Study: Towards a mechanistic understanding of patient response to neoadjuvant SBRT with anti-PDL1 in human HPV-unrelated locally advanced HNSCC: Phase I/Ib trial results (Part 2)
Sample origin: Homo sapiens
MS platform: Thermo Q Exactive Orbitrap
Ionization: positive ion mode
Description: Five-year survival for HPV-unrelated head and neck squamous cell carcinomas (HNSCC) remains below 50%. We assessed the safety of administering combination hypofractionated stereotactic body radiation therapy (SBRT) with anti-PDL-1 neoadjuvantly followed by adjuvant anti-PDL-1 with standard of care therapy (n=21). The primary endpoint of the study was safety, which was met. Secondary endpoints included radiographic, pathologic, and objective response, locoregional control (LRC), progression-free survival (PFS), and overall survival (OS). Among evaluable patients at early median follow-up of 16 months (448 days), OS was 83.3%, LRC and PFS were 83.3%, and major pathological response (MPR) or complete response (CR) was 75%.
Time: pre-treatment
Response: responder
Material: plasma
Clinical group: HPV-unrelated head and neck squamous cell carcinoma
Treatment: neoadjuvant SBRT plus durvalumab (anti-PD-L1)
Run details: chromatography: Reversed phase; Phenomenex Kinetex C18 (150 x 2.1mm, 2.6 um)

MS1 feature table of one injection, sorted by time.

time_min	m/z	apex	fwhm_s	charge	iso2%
2.02	548.370	5.4e4	2	-	-
2.02	272.258	5.2e4	1	-	-
2.02	352.290	3.9e4	2	-	-
2.02	163.112	3.1e4	2	-	-
2.02	136.022	2.4e4	2	-	-
2.02	584.276	1.9e4	2	-	-
2.02	171.138	1.8e4	4	-	-
2.02	197.164	1.7e4	2	-	-
2.02	724.526	1.7e4	3	-	-
2.02	434.303	1.2e4	1	-	-
2.02	790.621	1.2e4	6	-	-
2.02	211.169	1.2e4	1	-	-
2.02	98.096	1.0e4	4	-	-
2.03	228.195	3.0e5	2	1	-
2.03	622.342	1.0e5	1	-	-
2.03	627.298	6.3e4	1	1	-
2.03	181.122	3.2e4	1	-	-
2.03	90.977	1.9e4	3	-	-
2.03	193.158	1.2e4	1	-	-
2.03	137.096	1.1e4	2	-	-
2.03	250.177	2.8e4	2	-	-
2.03	237.086	9.1e3	4	-	-
2.04	592.332	3.0e5	2	1	6
2.04	597.287	1.5e5	2	1	-
2.04	575.305	1.3e5	2	-	-
2.04	400.341	7.5e4	1	-	-
2.04	506.359	1.6e4	2	-	-
2.04	233.110	1.3e4	2	-	-
2.05	167.085	9.1e4	2	-	-
2.05	432.310	3.5e4	3	-	-
2.05	378.240	7.3e3	2	-	-
2.05	810.655	5.5e3	3	-	-
2.05	332.330	6.0e4	3	1	-
2.05	279.093	5.2e4	2	-	-
2.05	132.035	1.1e4	3	-	-
2.06	426.357	8.2e4	2	1	-
2.06	84.057	6.7e4	2	-	-
2.06	283.237	2.1e4	2	-	-
2.06	532.337	7.7e3	7	-	-
2.06	104.952	7.3e3	4	-	-
2.07	215.127	5.7e4	2	-	-
2.07	848.521	1.1e4	12	-	-
2.07	84.064	2.3e5	2	-	-
2.07	650.373	1.2e5	2	-	-
2.07	450.320	1.1e5	3	1	-
2.07	774.599	8.1e3	4	-	-
2.07	674.833	6.1e3	4	-	-
2.07	277.200	5.1e3	3	-	-
2.08	655.329	8.7e4	2	-	-
2.08	84.057	4.1e4	2	-	-
2.08	725.556	2.4e4	8	-	-
2.08	326.377	2.3e4	2	-	-
2.08	764.522	2.3e4	4	1	-
2.08	832.582	1.7e4	5	1	-
2.08	145.022	1.3e4	3	-	-
2.08	830.566	1.1e4	6	-	-
2.08	835.602	1.1e4	4	-	-
2.08	792.588	7.9e3	2	-	-
2.08	769.558	7.5e3	6	-	-
2.08	706.536	5.8e3	3	-	-
2.09	806.568	1.1e5	6	1	-
2.09	225.196	4.1e4	2	-	-
2.09	340.357	1.5e4	5	-	-
2.09	129.958	1.4e4	4	-	-
2.09	194.154	1.1e4	2	-	-
2.09	327.007	9.0e3	2	-	-
2.09	708.263	7.6e3	3	-	-
2.09	122.096	5.0e3	5	-	-
2.09	371.326	4.4e4	2	1	-
2.09	186.008	1.2e4	5	-	-
2.09	746.568	6.0e3	3	-	-
2.10	158.154	2.0e5	2	-	-
2.11	209.153	8.1e4	2	-	-
2.11	820.490	2.1e4	6	-	-
2.11	241.227	1.2e4	2	-	-
2.11	415.210	2.4e5	2	1	3
2.11	432.237	1.8e5	2	1	-
2.11	437.192	7.9e4	2	1	-
2.11	284.330	1.8e4	5	-	-
2.11	366.372	1.4e4	5	-	-
2.11	145.128	9.1e3	4	-	-
2.11	135.080	8.4e3	2	-	-
2.11	111.522	5.7e3	3	-	-
2.13	683.360	3.4e4	2	-	-
2.13	145.017	1.6e4	3	-	-
2.13	111.522	5.6e3	3	-	-
2.14	197.164	1.4e5	2	-	-
2.14	868.489	6.4e3	5	-	-
2.15	437.192	5.1e4	2	-	-
2.15	124.087	4.7e4	8	-	-
2.15	585.269	3.5e4	2	-	-
2.15	824.503	7.0e3	5	-	-
2.16	212.201	8.7e4	2	-	-
2.16	428.373	8.8e3	3	-	-
2.16	84.057	8.4e3	5	-	-
2.17	113.071	7.5e4	2	-	-
2.17	81.045	6.6e4	2	-	-
2.17	418.243	2.8e4	2	-	-
2.18	307.187	1.0e4	2	-	-
2.19	102.946	4.1e3	8	-	-
